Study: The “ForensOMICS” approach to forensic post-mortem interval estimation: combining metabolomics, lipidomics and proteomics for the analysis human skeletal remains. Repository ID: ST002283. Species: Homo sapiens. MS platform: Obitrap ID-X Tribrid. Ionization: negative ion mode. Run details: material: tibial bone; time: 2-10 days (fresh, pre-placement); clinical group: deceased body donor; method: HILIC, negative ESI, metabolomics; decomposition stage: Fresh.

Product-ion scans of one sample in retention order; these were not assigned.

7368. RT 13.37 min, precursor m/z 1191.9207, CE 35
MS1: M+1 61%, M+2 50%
strong (>30%): 1013.8179 1055.8647
medium (5-30%): 278.1163 1190.0270 207.8643 499.9963 360.0692 259.2213 247.7238 438.6534 242.8503 176.8440 215.7630 154.1348 126.8940

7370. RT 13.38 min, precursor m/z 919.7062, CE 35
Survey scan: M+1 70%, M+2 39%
strong (>30%): 742.6068 874.7027
medium (5-30%): 741.6044
weak (<5%): 610.5098 628.5203 760.6160 609.5053 639.9832 627.5162 913.4214 361.1965

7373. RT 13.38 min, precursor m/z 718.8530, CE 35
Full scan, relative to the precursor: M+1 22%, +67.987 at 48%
strong (>30%): 174.9564 310.9304 378.9175 242.9436
medium (5-30%): 413.7027 663.5024 686.2049 232.2812 146.8481

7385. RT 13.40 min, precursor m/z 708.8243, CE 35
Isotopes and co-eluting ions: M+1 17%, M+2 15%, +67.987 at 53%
strong (>30%): 164.9275 174.9565 368.8892 232.9144 319.8939 134.1750 343.3363 362.7043
medium (5-30%): 669.2316 348.9887 128.0656

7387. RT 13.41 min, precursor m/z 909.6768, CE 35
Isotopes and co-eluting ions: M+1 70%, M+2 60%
strong (>30%): 575.0393 891.8273 223.9056 693.7052 231.9236 374.8268 160.9518 113.8922 116.9129 117.8468 113.8596 107.9800 108.9286

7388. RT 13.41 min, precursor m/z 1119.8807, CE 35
strong (>30%): 941.7797
medium (5-30%): 828.2812
weak (<5%): 331.9197 420.0902 223.9410 227.2680 123.8303

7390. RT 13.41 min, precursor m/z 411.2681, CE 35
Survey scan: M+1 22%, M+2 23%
strong (>30%): 78.9183 166.8903 226.0740 176.2266 149.9924 190.1957

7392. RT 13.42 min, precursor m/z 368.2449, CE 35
strong (>30%): 324.0913 296.0958 224.0754
medium (5-30%): 199.0434 191.8289 134.1129 152.1818 294.9339 158.0232 274.9479 67.9712

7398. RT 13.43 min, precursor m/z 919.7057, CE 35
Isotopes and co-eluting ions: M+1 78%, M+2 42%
strong (>30%): 742.6068 874.7026
medium (5-30%): 741.6045
weak (<5%): 610.5103 874.7998 628.5239 627.5187 760.6143

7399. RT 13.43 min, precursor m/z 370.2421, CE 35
strong (>30%): 173.4028 112.9848 68.9952
medium (5-30%): 173.4162 173.4108 362.5602 179.7354 80.3452 126.2519 196.9273 283.6167 65.7379 101.7671 83.3768 193.6382 90.6989

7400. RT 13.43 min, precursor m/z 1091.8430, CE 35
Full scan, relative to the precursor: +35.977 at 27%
strong (>30%): 264.7884 452.1663 522.2025 285.2087 224.0300 452.0837 370.3657 567.7283 586.2934 251.8254 232.7854 120.1001 121.9711

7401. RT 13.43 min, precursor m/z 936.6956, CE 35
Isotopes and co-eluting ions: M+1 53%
strong (>30%): 461.0615 455.3969 290.7596 241.9832 481.5368 273.0599 231.8862 180.0249 147.0026 129.9074

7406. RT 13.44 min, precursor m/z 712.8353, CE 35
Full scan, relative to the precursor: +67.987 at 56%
strong (>30%): 304.9141 174.9563
medium (5-30%): 440.8874 372.9009 507.5851 207.2498 417.8202 118.0933

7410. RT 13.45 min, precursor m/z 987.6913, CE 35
strong (>30%): 941.7792
weak (<5%): 112.9847 687.4848 923.7745 699.5567 193.9763 359.8976 223.1432 161.8209 196.1889 109.1281

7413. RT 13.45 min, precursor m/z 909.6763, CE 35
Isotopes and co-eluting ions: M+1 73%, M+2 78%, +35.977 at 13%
strong (>30%): 296.7211 281.8734 194.0121 614.6382 423.0510 226.7594 303.2498 178.9149 175.9355 105.1344 116.1465 103.1245 100.9773

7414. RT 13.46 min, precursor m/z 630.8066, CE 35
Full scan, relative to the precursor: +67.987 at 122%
strong (>30%): 164.9260 300.9007 619.4642 563.4248 516.1204 270.9514 614.7200 174.9553 290.8724 273.7257 96.0159 106.1078 87.0564

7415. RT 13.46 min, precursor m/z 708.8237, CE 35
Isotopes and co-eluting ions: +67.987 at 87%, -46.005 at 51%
strong (>30%): 174.9559 164.9272 368.8907 232.9138 300.9027 484.3575 164.9202 545.7024 224.8715 125.8723 467.7849 640.2658 116.9295

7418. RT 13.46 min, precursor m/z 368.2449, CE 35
strong (>30%): 324.0919 224.0757 72.8750 268.0221 213.1501 304.1430 337.8557 227.1598 271.9183

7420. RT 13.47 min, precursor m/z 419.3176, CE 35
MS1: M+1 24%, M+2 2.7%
strong (>30%): 357.2812 89.0238 64.0768 136.1558 389.9349 292.7922
medium (5-30%): 88.0252 406.8395 80.8926 120.0383

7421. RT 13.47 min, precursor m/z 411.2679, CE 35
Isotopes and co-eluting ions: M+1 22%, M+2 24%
strong (>30%): 78.9184 86.9046 116.8665
medium (5-30%): 151.0725 102.9429

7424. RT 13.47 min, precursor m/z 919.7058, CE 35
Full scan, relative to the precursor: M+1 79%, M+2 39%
strong (>30%): 742.6062 874.7025
medium (5-30%): 741.6042
weak (<5%): 610.5095 628.5203 609.5058

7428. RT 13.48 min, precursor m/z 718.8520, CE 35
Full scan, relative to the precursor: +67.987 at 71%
strong (>30%): 174.9562 242.9437 378.9176
medium (5-30%): 146.9614 258.1303 147.1812 446.9022 218.8400 86.0634 105.8879 259.9870

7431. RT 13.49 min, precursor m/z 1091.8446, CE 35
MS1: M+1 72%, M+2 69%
strong (>30%): 451.5016 1020.9394 540.5102 702.0008 123.9621 139.9575

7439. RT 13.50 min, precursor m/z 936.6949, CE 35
strong (>30%): 678.0550 706.2720 725.8370 433.2089 850.5111 312.7682 211.7941 171.9417 232.8443 139.8445 107.9900 108.0229 108.9897

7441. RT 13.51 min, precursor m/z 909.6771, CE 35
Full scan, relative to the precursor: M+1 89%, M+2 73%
strong (>30%): 712.9536 700.7462 123.9295 478.7626 223.9999 302.9551 135.0895 98.0868

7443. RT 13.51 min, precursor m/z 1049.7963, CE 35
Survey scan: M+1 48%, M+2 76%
strong (>30%): 969.5723 565.2317 189.0220 590.2238 486.5046 404.3946 592.1667 178.0395 121.9822 132.9001 102.1389 101.0203

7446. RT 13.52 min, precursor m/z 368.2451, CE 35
strong (>30%): 324.0912 296.0969 224.0764 199.0447 108.9092 187.0067

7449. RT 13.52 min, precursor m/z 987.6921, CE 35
strong (>30%): 941.7798
weak (<5%): 687.4857 923.7673 112.9850 819.5759 569.5862 345.4105 501.9179 227.8102 216.8335 179.0146 106.8777 143.1732 124.0146 124.0204 114.1275 116.1581 101.9070 111.0440

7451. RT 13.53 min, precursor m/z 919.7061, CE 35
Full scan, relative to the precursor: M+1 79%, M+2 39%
strong (>30%): 742.6068 874.7026
medium (5-30%): 741.6044
weak (<5%): 610.5085 628.5185 609.5049 760.6177

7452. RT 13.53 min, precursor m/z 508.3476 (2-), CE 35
strong (>30%): 304.9121 174.9549
medium (5-30%): 173.4093 173.4000 372.8997
weak (<5%): 574.9323 317.5753 412.6107 622.4726 932.0212 377.5138 106.2138 177.4140 139.4359 183.8566 142.2697 135.9312 146.9601 142.6899 139.0253 136.7068 126.4845 100.4688 100.5520

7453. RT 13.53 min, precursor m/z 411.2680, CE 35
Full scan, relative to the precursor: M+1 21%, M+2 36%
strong (>30%): 78.9182 370.4423 123.9043 281.8760 92.9468

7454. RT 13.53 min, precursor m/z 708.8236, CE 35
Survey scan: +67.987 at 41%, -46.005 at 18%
strong (>30%): 174.9559 310.9303 368.8874 232.9139 164.9272 436.8759 198.1187 415.0209 412.0438 89.0560 120.0657 218.9654 195.9609 264.8688 399.0712 220.8385

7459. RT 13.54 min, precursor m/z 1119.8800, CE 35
strong (>30%): 941.7794
medium (5-30%): 1055.8643 862.7751 765.8242 715.0413 218.0907 333.1048
weak (<5%): 121.9618

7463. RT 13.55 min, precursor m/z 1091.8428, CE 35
strong (>30%): 1024.6830 252.0447 644.3574 276.3414 404.4064 139.0514 112.8480 109.0875

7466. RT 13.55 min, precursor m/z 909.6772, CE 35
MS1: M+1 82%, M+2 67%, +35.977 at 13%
strong (>30%): 418.6678 623.9271 386.9685 378.2974 263.8488 306.3672 480.0921 227.0401 146.8444 247.1662 159.1992 117.0536

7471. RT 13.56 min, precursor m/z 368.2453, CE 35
strong (>30%): 324.0915 296.0966 224.0759 341.0302 210.7587 66.0649 188.0593 228.8245 199.0441

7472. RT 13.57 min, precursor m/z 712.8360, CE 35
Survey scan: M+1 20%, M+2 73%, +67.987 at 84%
strong (>30%): 304.9146 174.9564
medium (5-30%): 425.9021 112.0439 195.8346 374.3830 329.8839 194.8255 498.0149 91.0653

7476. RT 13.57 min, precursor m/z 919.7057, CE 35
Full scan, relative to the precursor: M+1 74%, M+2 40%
strong (>30%): 742.6062 874.7023
medium (5-30%): 741.6038
weak (<5%): 610.5092 609.5080 628.5207 627.5162

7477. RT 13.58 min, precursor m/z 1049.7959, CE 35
strong (>30%): 542.6344 505.2029 337.1438 774.7101 164.9753 102.9703 104.8521

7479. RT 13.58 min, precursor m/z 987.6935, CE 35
strong (>30%): 941.7791
weak (<5%): 112.9849 923.7675 416.2852 687.4863 246.0219 894.5684 551.5791 830.3266
